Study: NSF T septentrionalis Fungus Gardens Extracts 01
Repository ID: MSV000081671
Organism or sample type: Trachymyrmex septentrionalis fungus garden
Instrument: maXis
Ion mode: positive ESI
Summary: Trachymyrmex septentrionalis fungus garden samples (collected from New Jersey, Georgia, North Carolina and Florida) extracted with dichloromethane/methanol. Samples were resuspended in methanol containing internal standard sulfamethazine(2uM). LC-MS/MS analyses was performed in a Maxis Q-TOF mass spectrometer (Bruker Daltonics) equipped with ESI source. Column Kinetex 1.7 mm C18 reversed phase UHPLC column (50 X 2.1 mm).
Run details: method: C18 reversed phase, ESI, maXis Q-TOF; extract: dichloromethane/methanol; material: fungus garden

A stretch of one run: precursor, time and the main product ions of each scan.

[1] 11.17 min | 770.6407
#MZ,rel. int.
174.951,80
175.152,104
183.152,191
201.162,402
202.176,135
219.170,999
220.178,89
249.124,74
253.224,97
255.157,91
255.208,71
256.230,70
259.230,95
307.268,119
309.278,193
398.359,72
424.271,78
429.276,81
444.289,129
480.333,201
510.300,77
524.489,134
526.488,80
608.526,118
706.410,93
734.624,77
752.625,213
753.642,91

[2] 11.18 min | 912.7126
#MZ,rel. int.
289.251,33
307.262,999
308.266,207
309.270,28
351.292,23
912.709,30

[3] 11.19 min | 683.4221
#MZ,rel. int.
190.167,149
327.076,989
328.081,128
345.152,130
353.091,652
384.327,140
385.330,228
431.139,337
432.134,178
453.221,740
454.217,700
465.219,157
467.232,124
479.231,999
480.235,436
481.241,146
494.413,141
557.282,924
558.280,290
572.301,159
579.357,919
580.360,450
581.373,137
605.374,652
606.372,588
680.474,131
681.557,160
683.423,636

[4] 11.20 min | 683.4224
#MZ,rel. int.
231.077,107
232.088,103
244.173,105
309.279,89
327.076,413
350.280,103
353.095,690
354.092,107
365.359,94
431.144,229
453.219,835
454.217,174
479.231,453
480.237,463
557.279,488
558.281,333
559.301,126
563.508,170
573.479,87
579.358,888
580.363,317
605.376,999
606.380,387
608.374,92
635.431,105
636.449,90
663.448,96
683.425,979

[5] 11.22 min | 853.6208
#MZ,rel. int.
183.063,32
189.169,35
233.148,32
303.228,39
356.085,38
450.158,42
484.305,41
496.321,33
504.316,40
516.290,32
533.410,32
571.232,41
580.239,37
601.548,39
688.379,39
705.393,57
705.525,51
706.507,77
707.521,42
741.002,38
807.997,203
809.003,107
810.011,45
832.626,51
851.548,48
851.620,36
851.686,36
853.623,999

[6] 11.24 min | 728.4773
#MZ,rel. int.
277.197,42
310.290,43
327.077,49
353.091,149
369.714,51
452.357,51
453.216,241
454.213,52
460.307,47
469.330,43
479.236,225
480.236,77
557.277,458
558.290,204
559.297,46
579.358,499
580.366,213
605.377,400
605.479,45
606.378,78
607.385,78
658.315,48
683.418,999
684.421,458
685.432,76
724.495,57
726.526,93
726.580,49

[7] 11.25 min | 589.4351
#MZ,rel. int.
212.144,87
223.145,55
233.080,67
235.239,63
253.059,51
255.229,151
259.199,84
259.241,134
272.210,75
283.262,583
284.261,106
298.071,50
309.121,446
310.120,67
311.156,68
327.076,55
389.316,92
393.220,65
424.312,66
449.189,107
449.278,989
450.285,368
453.256,59
505.485,77
553.450,48
565.881,111
587.543,190
589.437,999

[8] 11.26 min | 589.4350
#MZ,rel. int.
232.085,44
254.067,69
269.211,50
283.262,184
284.262,34
306.297,30
309.121,185
310.128,55
313.165,73
327.135,62
329.259,39
347.123,52
381.360,40
393.210,66
424.295,42
435.252,38
449.275,999
450.279,138
451.283,32
484.442,50
501.393,34
520.255,43
533.269,39
586.541,100
586.619,27
587.381,46
587.539,36
589.435,803

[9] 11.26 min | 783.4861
#MZ,rel. int.
184.071,238
191.992,96
244.125,93
249.139,92
273.181,80
290.871,97
307.264,86
319.219,100
340.207,201
383.136,81
414.060,105
415.306,104
422.246,78
480.327,237
498.302,88
545.361,75
576.512,139
597.489,125
601.519,76
610.462,80
614.227,79
614.300,124
735.583,75
749.495,94
778.501,90
779.571,77
780.731,82
781.430,999

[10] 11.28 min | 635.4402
#MZ,rel. int.
199.148,66
218.214,57
223.147,55
243.135,87
251.093,64
253.148,58
256.216,58
257.224,65
258.227,59
260.248,52
261.215,70
263.095,72
307.252,53
309.253,52
341.213,54
383.153,52
430.284,102
439.302,55
509.306,63
565.481,80
579.369,63
580.378,62
618.534,54
620.402,58
621.411,56
632.484,52
633.484,61
635.442,999

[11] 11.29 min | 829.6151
#MZ,rel. int.
233.112,19
241.188,15
273.199,14
307.259,72
308.262,63
309.078,15
309.271,19
316.306,15
324.890,15
340.219,14
377.189,14
444.341,15
461.337,15
480.328,13
482.027,14
498.343,32
565.359,16
579.358,77
580.359,14
689.550,13
705.499,193
706.491,77
707.458,21
707.494,15
826.537,14
827.610,23
828.017,14
829.614,999

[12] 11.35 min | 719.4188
#MZ,rel. int.
272.108,16
371.235,16
387.186,26
415.211,16
439.190,23
455.219,19
495.268,298
496.262,51
551.329,446
552.331,79
574.419,17
579.374,18
607.387,215
607.465,27
608.387,25
619.387,16
663.454,103
700.433,17
716.160,20
716.434,39
716.464,31
716.551,33
716.675,16
717.165,33
717.389,27
717.556,16
717.613,24
719.419,999

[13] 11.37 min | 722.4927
#MZ,rel. int.
439.201,59
495.264,609
496.270,161
497.269,24
551.327,999
552.332,357
553.331,57
607.391,679
608.394,240
609.391,33
663.455,167
664.455,76
685.434,704
686.432,42
719.419,212
720.426,166

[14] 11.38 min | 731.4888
#MZ,rel. int.
207.125,116
337.183,132
351.212,126
360.321,121
365.050,125
435.348,105
495.260,276
496.272,157
496.306,146
551.326,136
552.326,101
553.325,94
558.316,95
562.314,94
607.390,337
647.429,554
663.451,142
668.305,108
686.442,999
687.439,915
688.440,533
691.406,128
691.909,160
692.410,178
692.921,105
720.378,327
721.418,191
725.359,108

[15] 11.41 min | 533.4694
#MZ,rel. int.
254.249,141
261.160,30
281.293,125
282.249,32
282.281,999
282.330,24
299.305,38
300.311,59
310.315,35
312.325,47
334.067,44
337.900,21
445.279,35
461.380,37
503.292,50
523.998,22
531.471,50
531.521,39

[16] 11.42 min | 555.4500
#MZ,rel. int.
223.053,111
225.057,112
261.125,282
275.145,78
285.023,117
299.053,115
318.289,101
319.337,109
358.079,51
360.039,74
401.278,444
402.276,184
415.294,621
416.303,203
417.870,59
489.478,101
490.452,73
515.516,99
552.646,80
553.870,88
555.450,999

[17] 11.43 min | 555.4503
#MZ,rel. int.
179.990,75
181.102,55
261.120,194
262.123,48
275.142,55
276.134,45
281.053,53
302.250,67
305.177,55
357.061,55
400.198,48
401.284,277
402.290,102
409.143,42
415.294,271
416.296,123
417.305,97
431.420,82
433.299,63
471.421,48
472.266,43
488.788,63
493.300,48
493.420,60
551.526,69
553.373,80
553.406,48
555.452,999

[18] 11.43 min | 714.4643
#MZ,rel. int.
196.003,58
284.195,68
299.324,73
317.209,76
328.082,67
332.198,68
353.090,151
431.146,162
448.205,90
453.220,166
467.236,69
479.238,85
493.257,138
557.279,326
558.281,77
571.301,208
572.305,111
593.369,393
594.366,179
619.389,343
620.390,170
621.402,94
622.396,78
697.436,999
698.441,454
699.446,114
711.495,87
711.565,88

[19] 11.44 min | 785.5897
#MZ,rel. int.
184.071,48
189.166,23
206.093,16
253.004,29
255.159,17
257.227,19
271.116,20
290.137,17
307.258,29
308.265,81
309.280,35
339.218,18
383.135,22
399.130,18
529.359,16
544.855,21
551.328,25
557.287,24
560.401,21
718.632,50
719.401,20
719.628,46
727.638,18
738.690,16
782.879,20
783.571,48
783.768,19
785.589,999

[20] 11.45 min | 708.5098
#MZ,rel. int.
207.122,276
232.097,172
259.200,129
279.070,159
357.042,157
376.295,141
395.327,172
449.774,184
495.278,476
496.270,240
541.340,212
551.331,630
552.332,210
553.328,131
589.521,142
606.463,135
607.389,999
610.383,124
627.583,141
639.443,135
663.454,251
664.443,142
665.441,142
675.539,154
705.394,189
705.826,144
706.439,268
706.563,133

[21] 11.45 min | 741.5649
#MZ,rel. int.
177.164,32
206.151,37
233.107,77
260.249,43
276.049,41
287.221,56
289.245,31
308.273,32
336.178,41
351.075,39
369.357,32
376.142,41
480.240,46
493.239,38
507.008,38
558.282,38
565.456,45
593.383,45
600.520,38
612.556,35
619.358,41
697.430,129
698.433,132
699.467,32
738.502,44
739.487,202
739.614,31
741.563,999

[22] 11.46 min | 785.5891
#MZ,rel. int.
184.073,74
197.157,27
213.055,21
213.112,26
219.173,31
233.172,24
237.220,22
239.238,21
291.268,27
296.262,25
307.258,71
308.273,23
309.268,48
369.321,22
380.074,28
381.233,29
420.887,21
495.275,39
495.316,22
607.375,37
608.387,31
718.636,56
719.639,58
782.570,21
782.894,27
783.188,29
783.578,93
785.589,999

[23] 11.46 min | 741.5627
#MZ,rel. int.
193.141,33
203.161,40
287.182,43
307.256,47
307.276,49
309.273,33
343.356,42
385.216,36
411.259,46
459.254,53
468.236,37
487.322,33
493.252,36
557.326,34
558.307,51
567.442,35
571.290,52
593.389,65
599.918,41
605.372,39
619.408,35
697.443,135
698.436,80
699.447,55
738.605,44
738.721,40
739.466,277
741.562,999

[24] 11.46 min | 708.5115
#MZ,rel. int.
189.003,118
207.122,118
222.177,101
232.099,104
272.047,145
273.125,114
305.241,121
357.263,121
382.210,104
383.138,102
410.382,99
453.209,122
495.264,515
496.267,177
509.325,139
511.332,119
551.321,394
552.337,272
607.389,999
608.394,309
611.435,102
651.457,105
663.457,108
664.469,104
692.478,104
705.401,108
705.590,102
706.400,214

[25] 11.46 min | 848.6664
#MZ,rel. int.
233.110,61
263.043,52
286.077,52
362.344,49
364.268,69
381.123,50
443.470,52
453.229,112
487.235,49
503.349,49
551.332,62
579.357,159
579.406,50
580.361,168
644.528,54
701.642,66
705.502,999
706.505,426
707.508,259
708.498,60
784.975,53
808.006,300
831.640,419
832.645,73
832.665,93
833.630,135
844.657,62
845.630,68

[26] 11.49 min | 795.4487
#MZ,rel. int.
185.130,34
189.160,23
235.977,23
241.943,27
252.100,24
279.080,25
332.335,27
335.113,37
335.197,28
345.203,22
350.700,35
454.286,36
543.378,28
545.344,28
589.483,23
604.379,22
609.412,23
687.498,22
707.651,26
728.391,27
774.470,24
776.779,25
791.579,37
792.526,22
792.592,24
793.489,38
793.553,23
795.450,999

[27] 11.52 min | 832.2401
#MZ,rel. int.
221.082,241
225.042,213
239.094,432
255.231,171
281.050,114
284.266,110
299.065,616
300.059,144
355.069,923
356.072,396
357.075,181
359.028,385
374.084,121
400.983,188
415.036,282
416.034,295
418.996,110
429.085,123
552.277,127
579.353,224
580.368,107
669.411,107
670.411,144
705.497,367
706.503,202
773.476,181
829.616,999
830.621,790

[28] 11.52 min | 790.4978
#MZ,rel. int.
255.233,78
283.263,69
284.277,81
367.244,61
453.220,65
454.237,58
543.266,161
557.288,159
565.350,139
570.287,83
571.290,59
583.297,111
591.373,67
624.380,63
669.404,999
670.406,364
671.417,103
695.423,229
696.417,144
719.400,68
753.503,65
773.473,419
774.471,268
775.491,130
786.587,140
787.518,96
787.592,208
788.421,59

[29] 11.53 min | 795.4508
#MZ,rel. int.
189.107,13
261.138,10
293.062,16
328.080,14
377.007,11
385.205,12
459.260,11
520.413,10
619.382,17
622.429,10
639.156,12
667.790,20
669.410,10
670.401,19
674.524,11
696.433,14
720.563,10
734.521,12
737.489,12
753.541,10
774.489,14
791.718,16
792.579,17
793.045,14
793.420,15
793.484,15
793.623,18
795.449,999

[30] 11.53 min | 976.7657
#MZ,rel. int.
173.133,30
217.108,23
239.090,27
262.218,28
281.245,52
282.246,33
283.261,999
284.264,107
289.252,89
305.257,23
306.248,29
307.262,847
308.267,308
309.282,25
311.289,26
339.224,31
351.293,46
359.028,39
443.206,26
492.244,29
539.171,27
675.561,25
750.791,28
803.545,24
853.610,25
972.516,23
973.750,25
976.765,39

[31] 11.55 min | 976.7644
#MZ,rel. int.
237.177,23
239.236,30
244.131,26
283.169,25
283.263,999
284.262,260
285.009,23
285.273,57
289.249,24
290.261,25
307.264,635
308.267,139
309.283,82
327.290,23
351.289,35
372.324,29
383.735,26
415.336,29
429.083,24
512.362,23
703.578,23
766.962,28
892.697,26
912.703,24
972.731,29
973.731,25
974.708,39
976.754,114

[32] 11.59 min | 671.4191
#MZ,rel. int.
225.201,22
260.100,22
333.109,22
375.283,27
402.253,27
445.337,24
454.211,25
524.309,33
526.561,22
549.516,30
555.520,29
570.438,31
575.494,22
580.361,27
611.433,49
615.599,39
616.594,31
623.651,27
651.452,24
657.512,32
667.792,26
667.928,25
668.468,25
668.694,25
669.487,32
669.574,30
669.608,34
671.419,999

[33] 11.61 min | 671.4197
#MZ,rel. int.
176.116,24
189.159,25
191.145,37
279.232,28
311.298,27
319.105,77
321.264,28
333.119,36
337.116,50
341.272,28
345.240,39
421.216,24
441.235,40
501.289,24
524.293,35
543.462,32
581.350,33
613.386,27
646.418,26
650.621,26
652.470,35
667.549,47
668.129,45
668.598,29
669.425,53
669.488,53
669.563,32
671.419,999

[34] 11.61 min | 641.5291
#MZ,rel. int.
177.118,74
245.110,38
289.174,48
301.134,36
333.290,52
349.154,36
365.089,60
385.236,31
405.224,35
413.273,25
422.196,31
443.461,22
474.251,26
476.220,32
480.958,43
527.365,60
551.202,44
561.424,39
565.240,27
565.966,45
576.343,38
578.304,46
637.638,36
638.481,35
639.131,31
639.438,143
639.548,82
641.523,999

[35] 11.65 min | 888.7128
#MZ,rel. int.
203.178,28
266.916,24
281.248,116
282.252,57
283.263,999
284.266,162
307.262,737
308.265,167
309.276,158
325.277,26
521.243,23
531.228,48
537.226,32
549.248,29
591.262,478
592.264,238
593.263,29
608.275,96
609.272,223
610.269,124
611.270,38
705.489,54
706.502,22
869.557,50
885.651,75
886.561,28
886.653,51
888.707,66

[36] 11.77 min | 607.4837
#MZ,rel. int.
181.132,127
189.028,98
193.094,49
215.044,999
215.106,129
215.831,47
216.058,238
259.240,48
271.111,309
271.147,190
272.115,266
289.127,107
290.116,69
317.148,74
342.180,88
372.072,76
381.325,98
448.407,49
451.270,92
484.420,34
561.528,103
579.304,65
587.520,57
588.412,45
604.600,72
605.475,76
605.555,43
607.486,51

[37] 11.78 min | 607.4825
#MZ,rel. int.
215.046,762
216.048,68
232.103,93
260.089,64
271.107,999
272.115,228
289.136,76
289.176,40
295.075,100
308.297,49
314.236,74
377.326,43
411.263,59
440.411,53
480.944,49
501.322,92
541.473,40
550.564,34
570.464,62
588.409,42
604.589,72
605.375,54
605.592,93

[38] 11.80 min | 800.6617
#MZ,rel. int.
201.159,40
209.155,49
233.127,44
281.245,199
283.264,999
284.266,405
307.262,834
308.265,123
309.281,274
368.373,39
463.380,40
479.214,39
502.336,39
505.255,51
557.320,41
558.293,65
590.754,63
631.293,39
661.355,54
677.766,47
683.414,238
709.436,68
772.602,44
787.481,195
796.663,41
797.617,74
797.708,41
798.692,54

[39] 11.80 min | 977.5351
#MZ,rel. int.
400.147,166
535.312,120
581.213,142
582.218,133
613.229,163
613.262,139
631.248,443
632.254,243
633.263,153
634.262,174
635.224,507
637.218,120
830.580,123
871.500,999
872.514,646
873.534,125
903.538,196
906.654,128
909.551,735
910.555,493
911.552,144
919.682,245
920.683,172
924.581,158
932.552,123
974.687,166
974.755,153
975.779,251

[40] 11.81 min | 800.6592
#MZ,rel. int.
193.112,23
195.009,27
205.199,23
232.099,23
281.249,92
282.248,48
283.263,999
283.318,23
284.265,151
285.272,26
307.263,658
308.268,133
309.277,64
379.240,21
405.177,22
453.364,25
547.368,23
557.288,22
579.362,30
683.422,253
709.431,76
743.605,34
767.509,24
785.420,24
787.490,145
796.600,27
798.684,22
800.658,23

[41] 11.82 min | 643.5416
#MZ,rel. int.
175.015,24
201.071,24
232.102,14
251.258,30
309.220,31
311.290,15
329.250,29
342.179,24
351.301,20
355.188,30
380.139,16
411.162,24
419.321,15
441.144,16
474.342,25
475.250,18
476.328,16
476.385,23
480.421,26
573.523,16
585.562,16
617.902,30
630.564,17
636.029,19
640.648,17
640.905,50
641.568,41
643.541,999

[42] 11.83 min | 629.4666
#MZ,rel. int.
175.150,41
225.034,49
251.145,30
260.091,50
293.098,106
338.263,58
339.004,35
345.236,52
349.152,103
349.259,30
355.076,62
371.087,36
373.186,34
388.326,34
433.244,76
475.418,36
489.308,639
490.307,215
491.306,32
504.336,30
553.221,27
563.383,67
573.400,34
574.517,49
577.274,43
626.535,26
627.568,71
629.468,999

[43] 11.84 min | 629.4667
#MZ,rel. int.
223.142,61
232.168,60
234.099,35
245.110,33
249.106,55
271.106,68
319.185,33
349.160,80
350.283,33
355.069,36
356.075,54
357.056,34
361.033,43
369.299,52
380.309,54
433.250,50
467.144,44
489.310,559
490.311,132
491.327,34
560.092,49
603.415,45
626.523,55
627.429,36
627.491,34
627.567,88
627.946,45
629.465,999

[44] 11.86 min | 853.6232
#MZ,rel. int.
208.190,25
210.129,22
269.248,28
283.260,28
307.260,20
343.190,20
355.072,20
356.061,28
362.057,22
448.117,21
477.257,21
577.400,21
579.396,27
692.512,23
705.510,25
706.506,84
707.498,29
708.511,23
713.747,29
787.479,37
808.007,72
849.632,82
850.371,27
850.656,43
850.966,21
851.528,62
851.668,68
853.621,999

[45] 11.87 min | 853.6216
#MZ,rel. int.
219.174,17
259.212,21
260.111,21
282.148,22
299.062,27
309.283,28
310.291,25
335.191,19
351.375,21
358.185,21
386.365,21
394.250,21
398.387,18
528.323,19
579.477,20
580.355,26
657.510,18
706.512,21
707.500,32
807.994,54
809.021,31
832.628,19
833.634,20
849.627,40
849.672,29
850.640,128
851.652,33
853.621,999

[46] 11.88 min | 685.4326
#MZ,rel. int.
201.032,79
239.097,69
240.116,54
243.069,39
285.027,41
295.109,48
299.057,56
309.305,44
335.201,40
355.092,37
356.125,39
359.028,101
360.028,87
373.078,47
379.038,40
447.283,69
467.304,81
489.082,39
490.399,49
546.358,40
563.502,53
573.480,100
574.495,37
642.094,41
665.449,38
679.462,57
683.434,82
685.430,999

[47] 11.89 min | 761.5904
#MZ,rel. int.
184.076,43
185.129,12
191.142,9
199.172,10
215.049,9
223.078,10
280.152,10
283.267,28
284.257,12
350.205,10
426.090,10
446.318,12
492.404,10
495.352,10
530.384,25
538.346,9
573.045,11
593.526,10
594.397,12
605.467,11
635.502,10
644.542,11
650.466,46
651.460,31
706.644,24
724.595,11
758.656,9
761.592,999

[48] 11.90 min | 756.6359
#MZ,rel. int.
184.071,324
185.071,69
231.076,69
255.166,84
281.273,89
283.262,999
284.262,93
285.276,109
295.095,72
302.144,76
307.262,587
308.265,145
326.263,87
334.204,70
339.306,67
411.269,70
501.454,84
592.345,105
609.323,75
654.488,68
663.475,75
697.479,77
701.605,114
736.448,70
752.652,83
753.546,93
754.532,72
754.600,80

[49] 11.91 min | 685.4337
#MZ,rel. int.
194.101,37
211.017,41
239.090,46
268.980,41
323.139,48
355.068,53
367.286,37
385.319,51
391.480,37
404.322,50
407.284,36
409.779,45
479.315,39
505.335,122
506.355,81
563.378,65
563.517,56
573.493,92
574.486,36
599.318,39
623.244,41
627.518,44
667.650,41
670.529,85
671.537,36
683.408,69
683.480,40
685.433,999

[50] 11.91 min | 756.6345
#MZ,rel. int.
183.143,151
184.073,390
223.147,127
260.098,151
281.246,167
283.265,999
284.265,257
285.285,124
307.261,737
310.286,165
311.290,145
329.291,97
439.382,104
470.329,141
522.460,168
524.250,154
560.469,107
615.774,100
637.489,114
685.424,87
686.433,91
698.575,98
716.452,87
753.483,121
754.392,110
754.540,114
754.597,93
754.998,107

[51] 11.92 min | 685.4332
#MZ,rel. int.
201.029,31
239.097,36
281.258,37
282.279,37
286.233,26
319.112,32
330.314,27
341.021,43
359.027,60
360.017,30
384.095,33
414.247,30
422.329,30
505.343,113
515.341,27
563.522,37
564.508,40
588.491,36
608.398,36
618.995,35
629.465,27
664.455,37
665.367,32
665.448,31
669.497,26
682.354,26
683.614,33
685.434,999
